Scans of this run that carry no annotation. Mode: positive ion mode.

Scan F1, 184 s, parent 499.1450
```text
135.0455 / 9
163.0400 / 100
164.0406 / 23
195.0891 / 9
215.0707 / 8
283.0712 / 8
284.0655 / 5
286.1090 / 6
289.0761 / 7
325.1209 / 16
496.1781 / 6
497.1607 / 8
```

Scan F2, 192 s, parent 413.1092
```text
98.0973 / 4
117.0335 / 5
123.0455 / 3
135.0448 / 14
145.0274 / 13
147.0443 / 8
150.0538 / 3
163.0393 / 100
164.0428 / 12
224.1019 / 2
245.0824 / 2
283.1100 / 2
396.1479 / 2
398.1306 / 2
410.1301 / 3
410.1830 / 2
411.1552 / 4
411.2013 / 8
```

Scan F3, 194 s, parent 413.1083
```text
111.0438 / 3
117.0350 / 4
135.0444 / 15
145.0298 / 14
147.0459 / 4
152.0689 / 2
163.0392 / 100
164.0421 / 10
173.0610 / 2
177.0534 / 2
181.0503 / 3
195.0928 / 2
219.0648 / 2
220.1165 / 2
410.2021 / 2
411.1661 / 5
```

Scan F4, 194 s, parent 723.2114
```text
151.0376 / 17
163.0377 / 31
177.0553 / 28
217.0704 / 11
233.0446 / 37
283.0609 / 29
297.0758 / 100
298.0799 / 32
301.0694 / 12
315.0829 / 10
325.0696 / 12
339.0848 / 62
340.0870 / 15
357.0966 / 26
531.1450 / 22
532.1528 / 17
720.2343 / 8
721.2469 / 12
```

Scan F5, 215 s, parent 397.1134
```text
95.0494 / 4
135.0450 / 15
145.0290 / 11
147.0455 / 5
163.0393 / 100
164.0420 / 9
165.0506 / 7
188.0699 / 3
216.1020 / 4
272.0945 / 3
300.0975 / 3
308.1201 / 4
310.1054 / 3
394.1681 / 5
395.1338 / 7
395.1675 / 5
```

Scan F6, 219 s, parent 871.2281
```text
135.0444 / 10
136.0753 / 8
163.0393 / 100
164.0428 / 17
217.0694 / 5
255.0644 / 12
283.0607 / 40
284.0594 / 11
301.0687 / 8
319.0807 / 5
325.0713 / 20
326.0753 / 6
337.0932 / 11
343.0802 / 19
517.1328 / 18
518.1487 / 5
868.3458 / 6
869.3590 / 6
```

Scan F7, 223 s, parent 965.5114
```text
145.0500 / 4
163.0608 / 4
229.1232 / 4
239.1797 / 7
257.1543 / 4
267.1752 / 2
285.1852 / 100
286.1887 / 21
287.1920 / 2
303.1958 / 48
304.1989 / 10
325.1147 / 2
429.2274 / 2
447.2384 / 2
```

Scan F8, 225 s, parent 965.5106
```text
145.0491 / 7
163.0384 / 4
163.0587 / 6
177.0919 / 2
229.1218 / 5
239.1811 / 6
240.1838 / 3
257.1554 / 3
267.1753 / 3
285.1846 / 100
286.1891 / 26
287.1906 / 2
303.1959 / 48
304.1987 / 12
325.1152 / 3
429.2289 / 3
```

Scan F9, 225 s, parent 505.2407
```text
120.0801 / 4
137.0244 / 4
137.0584 / 7
153.0533 / 4
163.0381 / 17
195.0888 / 4
269.0869 / 5
271.1038 / 4
283.0985 / 3
311.0968 / 4
314.1049 / 4
344.2249 / 3
359.1528 / 4
486.1874 / 3
502.1898 / 3
503.1975 / 9
503.2443 / 6
505.2402 / 100
```

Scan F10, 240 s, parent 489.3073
```text
137.0577 / 25
151.0375 / 8
161.0592 / 17
163.0392 / 13
180.1020 / 13
189.0553 / 100
190.0572 / 11
251.0701 / 9
279.0636 / 28
297.0761 / 90
298.0803 / 18
299.0932 / 27
313.0718 / 59
314.0733 / 9
441.1172 / 14
487.1265 / 31
487.1989 / 9
489.3076 / 26
```

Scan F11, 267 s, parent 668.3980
```text
86.0976 / 47
163.0388 / 29
227.1732 / 10
241.0835 / 13
284.1226 / 11
312.1199 / 50
313.1225 / 13
329.1760 / 9
397.2072 / 78
398.2107 / 19
425.2032 / 100
426.2072 / 33
510.2925 / 16
538.2906 / 54
539.2855 / 11
665.2460 / 8
666.2254 / 11
666.3012 / 10
```

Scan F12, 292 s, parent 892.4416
```text
120.0802 / 14
199.1073 / 8
211.1438 / 3
227.1031 / 21
228.1060 / 4
293.1170 / 10
311.1238 / 9
372.1905 / 16
373.1967 / 5
408.1763 / 100
409.1776 / 30
410.1808 / 5
436.1996 / 3
457.2808 / 6
485.2814 / 5
889.2884 / 4
889.5607 / 5
890.3414 / 5
```

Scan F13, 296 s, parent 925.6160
```text
197.1269 / 23
211.1445 / 38
310.2117 / 100
393.2504 / 36
409.2822 / 38
411.2625 / 23
492.3222 / 51
510.3309 / 73
511.3378 / 20
581.3613 / 37
589.2969 / 46
590.3033 / 22
591.3890 / 47
609.4001 / 26
680.4350 / 91
681.4341 / 35
793.5193 / 63
925.6114 / 66
```

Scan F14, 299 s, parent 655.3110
```text
120.0807 / 10
151.0770 / 5
163.0379 / 11
163.0755 / 8
191.0694 / 100
192.0749 / 9
193.0771 / 5
217.0866 / 5
353.1217 / 5
490.2031 / 5
```

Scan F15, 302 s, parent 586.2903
```text
120.0805 / 30
163.0394 / 62
177.0550 / 40
195.0886 / 30
229.1057 / 29
247.1169 / 46
287.1087 / 100
584.1954 / 45
```

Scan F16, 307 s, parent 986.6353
```text
163.0374 / 8
984.3500 / 5
986.6254 / 100
```

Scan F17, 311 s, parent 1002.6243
```text
152.1069 / 1
293.1873 / 1
360.2239 / 1
390.2453 / 2
393.2572 / 1
489.3059 / 2
572.3434 / 2
590.3616 / 2
671.4171 / 2
687.4083 / 1
689.4238 / 2
690.4335 / 1
758.4489 / 1
760.4573 / 4
761.4696 / 2
873.5381 / 3
1000.5038 / 1
1002.6251 / 100
```

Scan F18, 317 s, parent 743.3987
```text
70.0661 / 7
183.1497 / 75
184.1575 / 11
211.1444 / 42
212.1447 / 8
219.1342 / 9
253.1524 / 12
281.1496 / 88
282.1528 / 13
316.1866 / 100
317.1890 / 21
318.1923 / 6
329.1161 / 5
400.2183 / 6
428.2193 / 29
429.2244 / 12
430.2185 / 5
525.2691 / 8
```

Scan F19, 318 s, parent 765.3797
```text
195.0889 / 7
288.1175 / 4
562.2300 / 4
632.3380 / 9
678.3508 / 12
679.3538 / 4
747.3646 / 7
762.3930 / 5
765.3794 / 100
```

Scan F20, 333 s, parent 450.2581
```text
133.0646 / 7
207.1087 / 5
224.0870 / 15
337.1750 / 100
338.1804 / 5
339.1864 / 6
450.2568 / 85
```

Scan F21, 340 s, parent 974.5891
```text
861.5031 / 2
974.5903 / 100
```

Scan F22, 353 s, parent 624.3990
```text
393.9713 / 2
475.9938 / 2
477.9882 / 4
540.0054 / 11
558.0168 / 4
622.0289 / 100
```

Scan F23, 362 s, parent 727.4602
```text
157.1343 / 7
185.1282 / 9
245.1874 / 10
285.1776 / 6
295.1648 / 23
296.1676 / 8
313.1755 / 48
314.1805 / 10
366.2404 / 5
384.2485 / 12
394.2342 / 67
395.2370 / 17
412.2451 / 100
413.2467 / 21
483.2818 / 83
484.2860 / 23
596.3667 / 8
597.3730 / 6
```

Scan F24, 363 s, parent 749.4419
```text
406.2338 / 1
505.2765 / 1
523.2772 / 2
524.2795 / 1
590.3472 / 1
591.3610 / 1
592.3253 / 1
618.3461 / 1
619.3513 / 1
636.3597 / 12
637.3589 / 5
638.3690 / 1
705.4183 / 2
706.4276 / 1
721.3740 / 1
731.4344 / 1
749.4415 / 100
```

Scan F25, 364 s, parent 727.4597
```text
72.0825 / 6
157.1346 / 11
185.1283 / 6
201.1234 / 6
245.1901 / 8
285.1821 / 6
295.1646 / 28
313.1753 / 59
314.1790 / 8
384.2498 / 13
394.2341 / 75
395.2378 / 20
412.2442 / 100
413.2476 / 23
483.2820 / 75
484.2857 / 28
485.2861 / 6
596.3657 / 7
```

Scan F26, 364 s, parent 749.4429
```text
590.3450 / 3
635.3753 / 1
636.3570 / 15
637.3581 / 8
705.4136 / 2
731.4518 / 1
749.4418 / 100
```

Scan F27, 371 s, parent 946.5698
```text
945.5658 / 100
946.5624 / 36
```

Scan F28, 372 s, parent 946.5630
```text
832.4734 / 7
946.5669 / 100
```

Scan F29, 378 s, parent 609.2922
```text
119.0861 / 54
120.0877 / 4
129.0568 / 4
135.0802 / 27
138.0643 / 7
195.0876 / 100
196.0888 / 11
348.2361 / 4
437.1935 / 11
```

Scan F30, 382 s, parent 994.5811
```text
313.1803 / 13
384.2462 / 5
394.2333 / 33
399.2269 / 7
412.2442 / 43
413.2516 / 13
465.2755 / 6
466.2936 / 4
483.2813 / 100
484.2839 / 26
485.2856 / 6
512.3142 / 18
513.3121 / 8
583.3394 / 7
596.3662 / 39
597.3723 / 16
709.4466 / 13
710.4443 / 8
```

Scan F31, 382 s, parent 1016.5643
```text
638.2975 / 4
1016.5624 / 100
```

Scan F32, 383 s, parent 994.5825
```text
284.2023 / 5
295.1690 / 8
313.1745 / 9
314.1822 / 6
394.2359 / 19
395.2364 / 6
399.2307 / 8
412.2455 / 66
413.2479 / 15
483.2803 / 100
483.3342 / 7
484.2847 / 28
512.3082 / 25
513.3106 / 12
583.3468 / 17
596.3668 / 48
597.3657 / 19
709.4438 / 16
```

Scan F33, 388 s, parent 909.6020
```text
154.1238 / 14
182.1187 / 76
295.2040 / 100
366.2741 / 15
371.2281 / 14
394.2709 / 63
395.2727 / 17
477.3083 / 82
478.3112 / 16
495.3181 / 61
496.3197 / 17
576.3758 / 97
577.3774 / 49
594.3867 / 25
595.3832 / 12
665.4225 / 88
666.4297 / 41
778.5059 / 25
```

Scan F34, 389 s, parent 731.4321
```text
505.2705 / 4
506.2619 / 5
572.3497 / 4
600.3314 / 4
618.3479 / 19
619.3568 / 10
731.4313 / 100
```

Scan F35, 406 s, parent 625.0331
```text
393.9711 / 2
475.9933 / 2
477.9889 / 4
540.0059 / 11
558.0154 / 4
622.0288 / 100
623.0311 / 18
```

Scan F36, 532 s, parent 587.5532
```text
558.0228 / 8
587.5464 / 100
```

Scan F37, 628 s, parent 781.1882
```text
284.8177 / 4
781.1886 / 100
```

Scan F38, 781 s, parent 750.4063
```text
152.9655 / 7
195.9740 / 4
237.9778 / 4
295.9012 / 8
317.8820 / 8
368.9512 / 5
709.3817 / 100
710.3861 / 66
711.3832 / 77
712.3794 / 22
713.3864 / 4
```

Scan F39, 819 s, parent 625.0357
```text
393.9710 / 2
475.9930 / 2
477.9897 / 4
540.0061 / 10
558.0172 / 4
622.0291 / 100
623.0320 / 17
```

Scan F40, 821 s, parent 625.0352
```text
393.9705 / 3
455.9888 / 2
475.9930 / 2
477.9890 / 5
540.0068 / 11
558.0164 / 4
622.0292 / 100
623.0325 / 17
```

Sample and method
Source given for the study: food metagenome
Instrument: maXis
Preparation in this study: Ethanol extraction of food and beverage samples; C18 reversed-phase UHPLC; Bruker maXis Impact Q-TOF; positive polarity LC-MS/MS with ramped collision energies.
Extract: ethanol
Material: food and beverage
Method: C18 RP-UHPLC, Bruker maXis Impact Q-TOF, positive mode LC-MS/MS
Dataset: Global Foodomics dataset 3500
Keywords: food
